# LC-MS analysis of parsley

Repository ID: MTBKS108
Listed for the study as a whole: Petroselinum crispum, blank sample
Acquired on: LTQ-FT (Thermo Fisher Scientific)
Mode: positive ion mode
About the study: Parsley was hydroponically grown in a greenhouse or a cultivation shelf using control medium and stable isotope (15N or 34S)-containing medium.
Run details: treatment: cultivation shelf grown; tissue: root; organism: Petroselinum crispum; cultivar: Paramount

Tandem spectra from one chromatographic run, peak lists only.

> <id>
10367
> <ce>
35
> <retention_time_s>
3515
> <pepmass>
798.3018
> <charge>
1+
mass	I [%]
780.3989	100
651.3997	79
669.3426	14
781.4000	13
576.3354	9
652.4614	8
705.3647	7
377.2411	5
506.2841	3
723.3018	3
762.4319	3
736.5056	3
670.4929	2

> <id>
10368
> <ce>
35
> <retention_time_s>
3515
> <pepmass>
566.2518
mass	I [%]
548.2357	100
419.2306	36
473.3841	22
504.3348	12
271.1218	11
370.2868	9
436.3306	9
241.1809	8
272.1768	6
273.2087	6
530.3602	6
437.2917	5
401.3861	5
490.2609	5

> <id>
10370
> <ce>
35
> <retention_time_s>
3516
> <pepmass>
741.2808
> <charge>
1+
mass	I [%]
594.3809	100
723.4016	57
612.3989	24
396.2632	20
722.5225	12
576.2912	11
275.2661	9
566.4352	8
379.1691	8
611.4831	8
593.4086	7
525.2836	6
307.2314	5
577.5011	4

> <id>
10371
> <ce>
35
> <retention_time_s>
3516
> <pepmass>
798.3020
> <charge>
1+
mass	I [%]
780.3791	100
651.3495	93
669.4587	13
576.3080	10
705.3950	8
377.2433	4
506.2372	4
723.4171	3
762.4590	3
633.4013	3
668.6855	3
548.3936	3
302.0974	2
736.4894	2

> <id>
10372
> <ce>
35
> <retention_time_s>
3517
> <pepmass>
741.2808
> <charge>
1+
mass	I [%]
594.3868	100
723.3511	60
612.2172	25
396.2139	19
595.3718	17
724.3647	15
379.0361	11
576.3630	10
275.2088	9
566.4142	6
577.3543	5
565.4482	5
307.1607	5
525.4064	5

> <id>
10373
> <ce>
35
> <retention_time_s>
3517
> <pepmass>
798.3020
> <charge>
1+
mass	I [%]
780.3913	100
651.3879	84
781.4843	14
669.3672	13
652.3624	9
576.3081	9
705.3867	8
377.2086	5
723.3096	4
506.2842	4
762.4036	3
670.3727	2

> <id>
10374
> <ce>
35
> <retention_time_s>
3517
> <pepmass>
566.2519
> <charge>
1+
mass	I [%]
548.2569	100
419.2752	42
473.3773	24
271.0787	22
504.4090	11
370.3184	10
436.2988	10
241.2115	10
401.3886	8
433.1108	8
437.2332	7
273.1736	7
272.1390	7
490.3250	5

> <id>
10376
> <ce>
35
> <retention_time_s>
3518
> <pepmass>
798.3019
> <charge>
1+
mass	I [%]
780.3785	100
651.4068	100
669.4174	12
576.3318	11
705.3788	9
377.2872	5
723.3016	4
762.4595	3
506.2583	3
548.3431	2

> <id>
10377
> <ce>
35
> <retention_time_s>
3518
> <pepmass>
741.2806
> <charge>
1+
mass	I [%]
594.4215	100
723.3572	71
593.8087	22
612.3192	20
396.2067	20
379.0211	13
722.3551	12
275.2455	12
576.3805	11
566.4223	10
525.4103	7
565.5172	6
577.3964	6
307.1038	5

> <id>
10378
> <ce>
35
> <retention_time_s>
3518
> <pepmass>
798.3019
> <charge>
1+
mass	I [%]
780.3998	100
651.4053	90
669.3858	14
576.3520	10
705.3529	7
781.3774	6
377.2103	5
652.3885	4
506.2579	4
723.2912	4
762.4822	3
548.4332	2

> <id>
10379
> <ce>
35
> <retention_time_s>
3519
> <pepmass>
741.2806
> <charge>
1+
mass	I [%]
594.3597	100
723.3888	64
612.2728	28
595.4324	26
724.4434	22
396.2016	21
379.0879	11
275.2136	11
576.3516	10
566.3801	7
525.3456	7
577.4070	6
613.3970	6
565.3315	6

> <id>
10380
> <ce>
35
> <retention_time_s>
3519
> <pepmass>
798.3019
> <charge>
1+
mass	I [%]
781.4255	100
652.3953	67
651.4984	17
782.3510	11
670.4541	10
653.3860	8
577.3663	7
706.3734	5
724.3800	3
671.4940	3
763.4139	2
507.2654	2
377.1778	2
669.5414	2

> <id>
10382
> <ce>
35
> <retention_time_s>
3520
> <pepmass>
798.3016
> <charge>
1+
mass	I [%]
651.3665	100
780.4342	96
669.4413	14
576.3068	11
705.3964	8
723.2443	4
506.2427	4
762.3117	3
377.2454	3
548.3973	2

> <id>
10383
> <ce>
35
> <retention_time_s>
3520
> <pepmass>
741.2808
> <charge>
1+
mass	I [%]
594.3807	100
723.4868	79
722.3506	60
612.3278	20
396.3625	18
593.4316	17
275.2683	12
611.3718	11
379.1980	11
576.3596	10
566.4308	10
525.4036	6
565.2874	5
307.2039	5

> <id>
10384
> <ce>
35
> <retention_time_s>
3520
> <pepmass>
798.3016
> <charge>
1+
mass	I [%]
780.3825	100
651.3796	87
781.4274	15
669.3682	13
652.3579	9
576.3085	9
705.3349	7
377.2192	4
723.2572	4
670.3710	3
762.3922	3
506.2966	3

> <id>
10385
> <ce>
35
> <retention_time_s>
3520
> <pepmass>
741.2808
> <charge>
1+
mass	I [%]
594.3661	100
723.3589	78
612.3126	22
396.2715	19
595.3847	18
724.4196	17
576.3922	12
379.0944	10
275.1981	9
566.3804	8
577.3766	5
525.2637	5
613.4338	4
307.1689	4

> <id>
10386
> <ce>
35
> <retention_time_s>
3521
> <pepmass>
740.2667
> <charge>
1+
mass	I [%]
722.3376	100
593.2741	27
611.3415	16
665.3297	7
433.3678	6
575.2657	3
647.4097	3
565.2874	2

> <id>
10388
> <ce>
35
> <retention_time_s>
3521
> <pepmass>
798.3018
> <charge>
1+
mass	I [%]
780.3676	100
651.3600	98
669.5140	12
576.4068	10
705.4153	8
377.2416	4
723.3405	4
762.4474	4
506.2087	3
668.7667	2
633.5009	2

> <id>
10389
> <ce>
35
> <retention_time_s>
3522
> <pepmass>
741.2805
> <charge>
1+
mass	I [%]
722.3006	100
594.3368	95
723.3605	86
612.3083	22
593.3013	18
396.2794	14
576.3552	11
611.3214	10
566.3354	8
275.2612	7
379.3213	7
565.3084	6
665.3895	6
525.3444	5

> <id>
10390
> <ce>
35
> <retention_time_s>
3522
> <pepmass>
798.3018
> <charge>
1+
mass	I [%]
780.3838	100
651.3527	87
781.4776	14
669.3702	12
576.3308	10
652.3896	8
705.3342	7
377.2059	5
723.3283	4
506.2706	3
762.3959	3
670.4512	3
548.4496	2

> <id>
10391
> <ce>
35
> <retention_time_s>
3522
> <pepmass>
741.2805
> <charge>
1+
mass	I [%]
594.3113	100
723.3214	92
612.2690	26
396.2151	18
724.3568	15
595.3172	15
576.4012	10
379.0986	10
275.1801	9
566.3638	7
577.3462	5
525.2845	4
613.3685	4
307.1425	4

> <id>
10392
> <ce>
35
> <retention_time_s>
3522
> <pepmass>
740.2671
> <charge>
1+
mass	I [%]
722.2962	100
593.3399	24
611.4826	8
665.3102	5
647.4109	3
433.2897	3
575.3524	3
610.8281	2

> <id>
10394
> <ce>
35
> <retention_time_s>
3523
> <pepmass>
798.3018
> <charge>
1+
mass	I [%]
780.4243	100
651.3660	97
669.4634	10
576.3022	10
705.3930	6
668.8596	5
377.1810	4
723.2974	4
506.2203	3
548.3291	3
762.4091	3

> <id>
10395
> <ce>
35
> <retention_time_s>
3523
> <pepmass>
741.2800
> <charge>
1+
mass	I [%]
722.3640	100
723.4397	49
594.3707	44
593.3005	17
612.3051	10
396.3035	7
611.3430	7
576.4018	6
275.1519	4
566.3825	4
379.0897	4
565.3938	3
307.0814	2
665.4122	2

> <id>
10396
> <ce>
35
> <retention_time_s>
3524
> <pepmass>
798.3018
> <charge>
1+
mass	I [%]
780.4057	100
651.3944	94
669.3718	13
576.3367	10
705.3612	7
781.3948	6
377.1439	5
652.4471	5
723.3262	4
506.2759	3
762.4484	3
548.3492	2

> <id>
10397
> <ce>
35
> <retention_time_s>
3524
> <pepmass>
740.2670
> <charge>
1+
mass	I [%]
722.3693	100
593.3133	17
611.4277	7
647.3337	3
665.4274	3

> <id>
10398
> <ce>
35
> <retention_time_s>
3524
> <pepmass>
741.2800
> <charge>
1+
mass	I [%]
723.3503	100
594.3302	84
724.3918	30
612.3398	23
595.3742	18
396.2097	13
576.3613	8
379.0930	8
566.3668	7
577.3932	6
275.2286	5
525.3065	5
613.3834	4
611.7079	3

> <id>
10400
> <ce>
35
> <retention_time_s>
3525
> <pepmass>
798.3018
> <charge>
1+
mass	I [%]
651.3983	100
780.4004	98
669.3566	13
576.3488	11
705.5327	7
723.4030	5
377.2908	4
762.4088	3
668.4660	3
506.2431	3
548.3588	2

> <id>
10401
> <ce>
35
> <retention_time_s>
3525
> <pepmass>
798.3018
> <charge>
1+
mass	I [%]
780.3692	100
651.4185	89
669.3579	14
576.3417	10
781.4680	7
705.3848	7
377.1974	5
723.3572	4
506.2882	4
652.4116	4
670.4189	3
762.4481	2

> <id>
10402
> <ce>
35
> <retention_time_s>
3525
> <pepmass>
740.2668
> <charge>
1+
mass	I [%]
722.3222	100
593.4268	18
611.2740	6
665.4124	2

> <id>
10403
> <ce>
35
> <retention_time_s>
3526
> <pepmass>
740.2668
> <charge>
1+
mass	I [%]
722.3681	100
723.3611	42
594.4205	25
593.3254	15
611.3340	6
612.3842	5
396.1593	4
576.4365	3
566.3005	3
647.3954	2

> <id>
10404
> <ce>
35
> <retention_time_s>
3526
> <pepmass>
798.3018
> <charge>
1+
mass	I [%]
781.4085	100
652.3997	83
782.4183	23
653.5009	18
651.4365	15
670.3987	14
577.3171	8
706.3080	7
671.4235	5
669.3568	4
377.1721	4
724.4739	3
763.4499	3
576.4172	3

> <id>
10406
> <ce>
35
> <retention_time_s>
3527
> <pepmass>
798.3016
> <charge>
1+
mass	I [%]
780.3733	100
651.4280	97
669.2856	17
576.3223	13
705.3911	7
723.2136	5
762.4274	4
377.2344	4
506.2405	3
633.6088	2

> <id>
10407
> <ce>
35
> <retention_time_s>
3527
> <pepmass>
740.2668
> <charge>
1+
mass	I [%]
722.3405	100
593.4018	16
611.2869	6
647.4413	2
665.3732	2

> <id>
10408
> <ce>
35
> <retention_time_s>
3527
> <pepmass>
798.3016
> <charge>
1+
mass	I [%]
780.4077	100
651.4221	90
669.3428	18
576.3547	10
781.4256	8
652.4212	6
705.3936	6
506.2737	5
377.1848	5
723.3248	5
670.4422	3
762.4009	3
594.3353	2
359.1896	2

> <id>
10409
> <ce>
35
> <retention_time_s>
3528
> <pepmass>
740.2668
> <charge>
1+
mass	I [%]
722.3395	100
723.4093	32
594.3560	17
593.2961	16
611.3883	6
612.4120	3
647.3161	2

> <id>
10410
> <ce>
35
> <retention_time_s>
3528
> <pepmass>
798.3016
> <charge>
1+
mass	I [%]
781.4174	100
652.3942	78
782.3651	35
653.3997	24
670.3957	17
651.3509	12
577.3253	10
671.4206	8
706.3712	7
724.3343	6
377.1644	4
763.3951	4
669.3172	4
507.2993	3

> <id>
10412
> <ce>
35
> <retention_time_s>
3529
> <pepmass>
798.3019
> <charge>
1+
mass	I [%]
780.4189	100
651.3586	89
669.4865	16
576.3042	11
705.3107	8
723.3817	5
377.2421	4
668.5741	4
506.4514	3
594.3795	3
548.3909	3
633.5090	2

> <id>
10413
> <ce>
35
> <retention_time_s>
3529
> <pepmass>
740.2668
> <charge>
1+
mass	I [%]
722.3116	100
593.3127	17
611.4705	5
665.3442	2
647.5258	2

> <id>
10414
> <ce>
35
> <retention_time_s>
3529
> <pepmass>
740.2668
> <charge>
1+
mass	I [%]
722.3536	100
723.3348	17
593.3372	15
594.4609	7
611.3566	6
612.4108	2

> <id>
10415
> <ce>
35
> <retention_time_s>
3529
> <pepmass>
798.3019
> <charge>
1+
mass	I [%]
780.4306	100
651.4109	93
669.3408	21
576.3002	11
781.4467	10
652.3901	7
705.3613	6
723.3362	5
377.2074	5
506.3408	4
670.4501	3
594.3049	3
762.3787	2
548.4610	2

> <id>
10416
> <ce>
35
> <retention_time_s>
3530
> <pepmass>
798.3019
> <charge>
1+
mass	I [%]
781.4293	100
652.3658	75
782.4203	39
653.3796	32
670.4073	16
651.3378	13
671.4647	9
577.3539	8
706.3139	6
578.2949	5
669.3341	4
595.3284	4
724.4045	4
507.2935	4

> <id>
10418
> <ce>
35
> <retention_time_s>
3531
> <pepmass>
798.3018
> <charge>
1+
mass	I [%]
651.3706	100
780.3792	98
669.4637	19
576.2892	12
705.2549	9
668.5471	5
723.4494	5
377.2271	3
506.3190	3
594.3561	3
548.3654	3
633.3958	3

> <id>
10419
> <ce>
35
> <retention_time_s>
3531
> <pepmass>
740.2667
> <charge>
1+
mass	I [%]
722.3182	100
593.3034	17
611.4147	7
665.4695	2

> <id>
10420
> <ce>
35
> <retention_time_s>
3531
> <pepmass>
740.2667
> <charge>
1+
mass	I [%]
722.3763	100
723.3431	30
593.3369	16
594.4489	13
611.3173	8
612.2853	3
665.3980	3

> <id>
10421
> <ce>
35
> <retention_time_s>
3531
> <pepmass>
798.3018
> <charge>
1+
mass	I [%]
780.3829	100
651.3851	93
669.3392	21
781.4323	19
652.3849	15
576.3336	11
705.3221	7
377.1368	6
723.3379	5
670.4822	5
506.2446	4
762.4461	3
633.4686	3
594.3438	3

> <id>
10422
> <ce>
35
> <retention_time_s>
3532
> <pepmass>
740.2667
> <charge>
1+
mass	I [%]
723.3249	100
724.3655	58
594.3423	38
595.3394	20
612.3077	15
396.1800	6
613.4217	5
576.3845	4
577.4070	4
566.2990	3
379.0850	3
275.2798	3
593.2172	2
666.3641	2

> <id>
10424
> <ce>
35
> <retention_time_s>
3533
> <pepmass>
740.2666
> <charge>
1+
mass	I [%]
722.3176	100
593.2999	17
611.2553	8
665.4206	3
575.3269	3

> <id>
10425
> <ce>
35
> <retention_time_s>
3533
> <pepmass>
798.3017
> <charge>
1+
mass	I [%]
651.3675	100
780.4190	99
669.3937	24
576.2918	13
705.3572	8
668.5050	6
377.1056	5
723.4376	5
594.4257	4
506.2992	4
762.4310	3
548.4423	3
633.2852	2
359.1536	2

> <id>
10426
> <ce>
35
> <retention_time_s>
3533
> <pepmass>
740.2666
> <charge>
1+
mass	I [%]
722.3281	100
723.3530	28
593.3550	17
594.3494	13
611.2994	13
612.3726	4
665.3617	4
575.3896	2
647.3928	2

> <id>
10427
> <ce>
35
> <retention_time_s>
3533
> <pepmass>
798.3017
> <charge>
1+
mass	I [%]
780.4325	100
651.3781	96
781.4288	37
669.3306	32
652.4510	26
576.3467	13
670.4553	10
705.3695	7
506.2261	7
594.2357	6
723.3372	6
377.2514	6
577.4139	4
762.4402	3

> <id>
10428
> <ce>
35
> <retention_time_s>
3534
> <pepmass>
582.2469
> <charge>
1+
mass	I [%]
435.3461	100
564.3892	68
453.2327	40
563.7820	28
507.3892	22
452.2537	19
434.4640	17
299.1603	11
274.2324	9
275.2860	8
417.3911	7
506.3427	7
273.2170	6
300.2004	6

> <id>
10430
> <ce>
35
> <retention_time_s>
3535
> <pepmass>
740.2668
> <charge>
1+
mass	I [%]
722.2900	100
593.3691	21
611.2274	16
665.4529	5
575.2903	3
647.4417	3

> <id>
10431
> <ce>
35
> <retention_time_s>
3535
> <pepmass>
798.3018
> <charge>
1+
mass	I [%]
651.3599	100
780.3848	99
669.4473	24
576.3777	13
668.5439	8
705.3900	7
594.3400	5
377.1123	5
633.4287	4
762.4418	4
723.4343	3
506.3561	3
736.4913	2
302.1884	2

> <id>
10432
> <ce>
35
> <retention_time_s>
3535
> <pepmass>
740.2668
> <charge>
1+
mass	I [%]
722.3110	100
723.3474	31
593.3168	18
611.3126	18
594.3714	16
612.3075	6
665.4103	5
575.3782	4
576.3086	3
647.3339	2
666.4507	2

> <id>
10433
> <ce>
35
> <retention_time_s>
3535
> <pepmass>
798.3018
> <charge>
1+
mass	I [%]
780.3907	100
651.3924	88
669.3663	32
781.4044	30
652.3756	28
576.2953	11
670.3548	8
377.1625	7
705.3141	7
723.3475	6
506.2279	6
594.2906	5
577.4168	4
762.4236	3

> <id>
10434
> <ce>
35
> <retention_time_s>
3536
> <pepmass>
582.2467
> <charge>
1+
mass	I [%]
435.3031	100
564.3544	50
453.3033	29
507.3582	19
452.3193	13
563.4549	8
275.2469	8
434.4135	8
299.2946	8
274.2012	7
506.5372	6
300.2885	5
273.2061	4
546.3569	4

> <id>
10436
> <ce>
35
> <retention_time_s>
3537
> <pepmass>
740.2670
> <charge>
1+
mass	I [%]
722.3087	100
593.3486	23
611.3262	19
665.5292	6
575.3592	5
647.3890	3
566.0475	3
610.6654	2

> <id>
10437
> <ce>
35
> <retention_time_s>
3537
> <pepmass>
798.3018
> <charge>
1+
mass	I [%]
780.3874	100
651.3514	96
669.3641	24
576.3538	13
668.5828	7
705.4196	7
723.4487	6
377.2519	5
594.3804	4
548.4143	3
506.3654	3
762.5076	3
736.5058	2
633.4144	2

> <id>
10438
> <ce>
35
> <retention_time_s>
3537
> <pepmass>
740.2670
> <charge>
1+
mass	I [%]
722.3411	100
723.3925	45
611.3028	32
593.2985	27
594.3799	23
612.4291	10
665.3715	8
575.3510	6
576.3398	4
566.3382	3
666.4081	3
647.3212	3
570.3170	2
396.2192	2

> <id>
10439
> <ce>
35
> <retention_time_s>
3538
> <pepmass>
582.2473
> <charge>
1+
mass	I [%]
435.2981	100
564.3363	31
453.3200	22
507.3365	12
452.4911	10
274.1976	8
563.5151	7
275.2908	6
350.2303	5
417.2728	4
299.1669	4
300.3229	4
506.3000	3
546.2745	2

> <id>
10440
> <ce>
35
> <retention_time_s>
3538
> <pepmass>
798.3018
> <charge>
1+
mass	I [%]
780.4288	100
651.4189	92
669.3157	36
781.5190	31
652.4010	29
576.3313	14
670.3861	12
594.2761	7
723.2920	6
377.2637	5
705.3611	5
577.3975	4
506.5006	4
633.4555	3

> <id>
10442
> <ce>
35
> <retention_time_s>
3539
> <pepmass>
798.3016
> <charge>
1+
mass	I [%]
780.3605	100
651.3873	91
669.4821	27
668.6153	15
576.3004	13
705.4604	7
594.3539	7
723.2827	7
650.6705	5
377.2462	5
506.3077	4
762.4541	4
548.3212	4
623.4386	3

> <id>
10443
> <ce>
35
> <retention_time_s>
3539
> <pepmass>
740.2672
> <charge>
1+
mass	I [%]
722.2985	100
611.2820	34
593.2704	33
665.4740	12
575.3292	6
647.3986	6
433.3471	3
437.3234	3
570.3812	3
482.3627	3
415.1773	3
704.2382	2
565.3826	2
557.2997	2

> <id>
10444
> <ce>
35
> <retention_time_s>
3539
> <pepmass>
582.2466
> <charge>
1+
mass	I [%]
435.2756	100
564.3448	21
453.3691	16
507.3774	11
274.0977	7
563.6957	6
350.2665	4
275.2369	3
299.2449	3
417.3961	3
506.4926	2

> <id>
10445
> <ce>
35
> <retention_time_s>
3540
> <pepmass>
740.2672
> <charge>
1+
mass	I [%]
722.3184	100
723.3443	47
611.3115	42
593.3546	34
594.3345	29
612.2986	15
665.3802	12
575.3130	7
576.4148	5
433.2807	5
666.4167	5
566.2774	4
647.3188	4
570.2185	3

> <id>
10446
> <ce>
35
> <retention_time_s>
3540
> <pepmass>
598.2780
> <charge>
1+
mass	I [%]
469.2794	100
566.4314	42
580.3535	33
451.3282	20
548.4776	16
523.4500	10
323.1705	8
437.3421	8
366.3721	8
579.5197	8
419.3137	5
365.7422	5
291.1159	4
535.4311	3

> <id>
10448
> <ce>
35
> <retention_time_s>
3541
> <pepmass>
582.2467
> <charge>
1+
mass	I [%]
435.2852	100
564.2717	20
453.2252	14
507.4040	11
274.1315	6
350.2656	4
452.4289	3
417.3292	2

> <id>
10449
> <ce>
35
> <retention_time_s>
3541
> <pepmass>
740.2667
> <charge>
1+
mass	I [%]
722.3150	100
611.2509	45
593.2718	44
665.4139	17
575.3234	9
647.3845	5
433.3812	5
570.3100	4
415.3663	4
704.4689	4
557.3964	3
482.2811	3
508.3395	3
518.3599	3

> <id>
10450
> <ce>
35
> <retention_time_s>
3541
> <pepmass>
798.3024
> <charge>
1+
mass	I [%]
651.3598	100
780.4081	99
669.4452	34
576.3229	14
668.5491	11
705.3439	7
723.4121	7
594.4005	7
506.4391	5
453.3802	4
762.5335	4
377.2198	4
548.4321	3
633.2943	3

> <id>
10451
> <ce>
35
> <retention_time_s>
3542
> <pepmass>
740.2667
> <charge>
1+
mass	I [%]
722.3025	100
723.3079	68
611.3051	60
594.3362	47
593.3216	44
612.3549	27
665.3647	17
575.3326	13
666.3370	12
647.3461	8
576.3915	8
566.3426	7
570.2923	6
433.2396	6

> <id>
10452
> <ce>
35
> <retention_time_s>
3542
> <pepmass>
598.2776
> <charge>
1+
mass	I [%]
469.3403	100
566.3209	75
580.4138	50
451.3846	27
548.3148	18
523.3734	16
579.5265	13
366.1118	11
437.3565	10
419.2122	9
323.2050	8
291.2972	5
562.2825	4
505.1425	3

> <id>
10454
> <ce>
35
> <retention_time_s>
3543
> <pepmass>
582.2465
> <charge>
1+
mass	I [%]
435.2629	100
564.3118	16
453.3572	15
507.2541	11
274.1220	7
452.7028	6
350.1583	5
306.1654	3
563.6689	3
324.1346	3
178.9936	2

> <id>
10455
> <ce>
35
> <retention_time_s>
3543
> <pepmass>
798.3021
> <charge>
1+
mass	I [%]
651.3444	100
780.4334	86
669.4024	48
576.3079	16
594.4182	9
668.2285	8
779.7321	7
705.3969	6
723.5197	6
377.1957	5
762.4146	4
633.4333	3
506.3261	3
453.2632	3

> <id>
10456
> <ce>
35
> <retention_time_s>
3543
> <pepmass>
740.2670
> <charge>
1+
mass	I [%]
722.3065	100
593.2771	48
611.3865	47
665.4552	22
575.2698	16
518.2698	7
570.3237	6
647.3911	5
704.2880	5
433.3813	5
565.6721	4
435.1553	4
482.2250	3
557.2585	3

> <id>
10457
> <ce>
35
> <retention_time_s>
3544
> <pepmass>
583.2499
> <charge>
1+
mass	I [%]
435.2670	100
436.2711	25
453.1330	22
564.3195	12
507.2995	12
274.1110	8
350.1199	4
565.3905	4
454.2162	4
508.3336	3
324.0728	3
305.9586	2
275.1325	2

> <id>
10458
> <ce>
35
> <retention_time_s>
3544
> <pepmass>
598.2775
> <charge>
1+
mass	I [%]
469.2377	100
566.3984	81
580.4045	69
451.4069	39
548.3691	31
579.5071	20
437.3200	16
419.3430	14
523.3602	13
366.3135	10
323.2363	7
291.2703	6
505.3624	4
562.3113	3

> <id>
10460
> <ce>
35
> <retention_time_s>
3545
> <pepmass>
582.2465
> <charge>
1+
mass	I [%]
435.2787	100
453.1843	16
564.3091	14
507.3325	10
274.1365	7
350.2018	5
306.0255	4
452.4338	4
563.6448	3
324.0677	3
179.0957	2

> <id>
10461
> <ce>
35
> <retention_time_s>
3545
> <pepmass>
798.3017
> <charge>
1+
mass	I [%]
780.3814	100
651.3127	99
669.3792	49
576.2496	16
668.4787	8
594.3790	8
723.4061	7
705.4408	6
762.5556	5
633.4570	4
506.2687	4
377.1777	3
736.2079	3
548.6088	3

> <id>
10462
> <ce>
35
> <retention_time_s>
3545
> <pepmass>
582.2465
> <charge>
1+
mass	I [%]
435.3083	100
436.2932	25
453.1995	24
564.3207	12
507.3201	10
274.0707	10
454.1847	6
565.3660	4
350.2022	4
306.0497	4
508.3124	4
179.0466	2
324.2005	2

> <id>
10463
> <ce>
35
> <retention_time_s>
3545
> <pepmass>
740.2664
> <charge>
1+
mass	I [%]
722.3245	100
593.3058	65
611.3502	51
665.3417	21
575.2687	15
518.3080	8
647.5292	8
433.2198	8
508.3378	6
482.2050	5
557.2881	5
570.2787	5
566.3076	5
610.6160	5

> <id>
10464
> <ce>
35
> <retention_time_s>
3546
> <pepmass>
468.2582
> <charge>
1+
mass	I [%]
450.3093	100
318.2609	29
290.2027	19
300.2762	9
367.1488	9
217.0318	3

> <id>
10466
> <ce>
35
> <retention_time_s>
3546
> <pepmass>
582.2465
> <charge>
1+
mass	I [%]
435.3097	100
453.3192	17
564.3474	13
507.4045	12
274.2123	7
324.0411	7
306.0851	6
350.1397	4
563.7098	4

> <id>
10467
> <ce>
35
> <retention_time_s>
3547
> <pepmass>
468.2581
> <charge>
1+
mass	I [%]
450.3228	100
318.2126	27
290.2331	22
367.2621	11
300.2341	10
217.2013	3

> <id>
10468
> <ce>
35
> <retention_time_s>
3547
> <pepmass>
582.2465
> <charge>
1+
mass	I [%]
435.2702	100
436.2583	26
453.1713	21
564.3597	13
507.3255	10
273.9877	8
306.1960	5
565.3911	4
350.1996	4
324.1832	4
454.2864	3
508.2488	3
275.3244	2

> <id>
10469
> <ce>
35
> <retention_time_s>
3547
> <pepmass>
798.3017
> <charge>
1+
mass	I [%]
651.3644	100
780.4286	92
669.3768	56
576.3213	16
668.5652	15
779.6927	11
594.3195	11
705.2910	8
723.4333	8
633.3280	5
736.1727	4
506.1099	4
762.3914	4
377.1542	3

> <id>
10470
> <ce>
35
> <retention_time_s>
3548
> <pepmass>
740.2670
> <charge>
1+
mass	I [%]
722.2948	100
593.3312	59
611.4035	40
665.3150	18
575.2997	18
647.4265	8
518.2725	7
433.2809	6
557.2492	5
610.5107	5
482.2892	4
704.4252	4
570.2892	4
565.7040	4

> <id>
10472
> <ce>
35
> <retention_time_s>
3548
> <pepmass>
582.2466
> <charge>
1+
mass	I [%]
435.2844	100
564.2834	19
453.2065	17
507.3856	12
306.1875	8
324.1818	7
274.1169	6
350.2570	5
417.3154	2

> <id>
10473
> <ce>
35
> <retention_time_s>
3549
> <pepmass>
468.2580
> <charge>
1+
mass	I [%]
450.3174	100
318.2679	26
290.2709	18
367.2397	9
300.3081	7
217.1334	4

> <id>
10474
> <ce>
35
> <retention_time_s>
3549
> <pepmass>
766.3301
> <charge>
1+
mass	I [%]
748.4058	100
619.3315	79
601.3530	67
345.2715	21
473.3533	19
474.2990	15
637.2714	14
602.4009	11
704.4320	10
491.3250	9
327.2168	8
276.1848	8
379.2009	7
344.3309	6

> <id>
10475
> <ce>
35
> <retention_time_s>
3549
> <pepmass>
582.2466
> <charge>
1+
mass	I [%]
435.3040	100
436.2504	26
453.1816	22
564.3022	16
507.3107	10
274.1343	9
324.0681	8
306.0566	6
454.3238	5
565.3430	5
350.2352	4
508.4631	3
179.0711	2
275.1599	2
